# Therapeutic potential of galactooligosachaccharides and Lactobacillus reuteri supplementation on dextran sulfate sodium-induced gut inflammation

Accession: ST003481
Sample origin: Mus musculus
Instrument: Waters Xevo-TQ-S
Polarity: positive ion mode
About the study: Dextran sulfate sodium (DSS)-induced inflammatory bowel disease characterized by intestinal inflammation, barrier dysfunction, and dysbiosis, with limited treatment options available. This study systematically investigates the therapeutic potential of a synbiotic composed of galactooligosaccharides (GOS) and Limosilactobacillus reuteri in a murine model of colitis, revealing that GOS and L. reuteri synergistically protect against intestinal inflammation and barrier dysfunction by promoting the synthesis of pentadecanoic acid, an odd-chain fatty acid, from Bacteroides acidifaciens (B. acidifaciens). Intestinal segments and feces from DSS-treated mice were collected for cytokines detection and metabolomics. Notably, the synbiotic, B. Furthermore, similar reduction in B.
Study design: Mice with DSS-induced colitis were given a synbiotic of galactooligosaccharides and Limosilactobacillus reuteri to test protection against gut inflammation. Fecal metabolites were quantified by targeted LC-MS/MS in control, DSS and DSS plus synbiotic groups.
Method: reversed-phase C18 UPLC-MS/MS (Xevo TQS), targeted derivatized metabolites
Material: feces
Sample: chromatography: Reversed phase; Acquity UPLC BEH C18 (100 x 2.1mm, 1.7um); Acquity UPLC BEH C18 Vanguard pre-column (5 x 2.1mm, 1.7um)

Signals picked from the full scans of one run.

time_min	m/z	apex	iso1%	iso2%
2.19	342.200	2.5e3	-	-
2.21	339.200	4.4e3	-	-
2.25	342.200	4.2e3	-	-
2.28	376.100	4.7e5	-	-
2.31	339.200	8.7e3	-	-
2.34	342.200	5.5e3	-	-
2.35	325.100	4.8e5	-	-
2.35	339.200	9.1e3	-	-
2.40	267.100	5.0e5	-	-
2.47	131.900	1.6e4	-	-
2.47	342.200	2.8e3	-	-
2.48	376.100	8.9e3	-	-
2.49	339.200	9.8e3	-	-
2.67	376.100	1.7e4	-	-
2.72	342.200	2.4e6	-	-
2.76	325.100	9.3e4	-	-
2.77	131.900	1.2e5	-	-
2.79	267.100	3.1e4	-	-
2.82	339.200	1.3e6	-	-
2.86	376.100	7.9e3	-	-
2.86	520.100	3.2e3	-	-
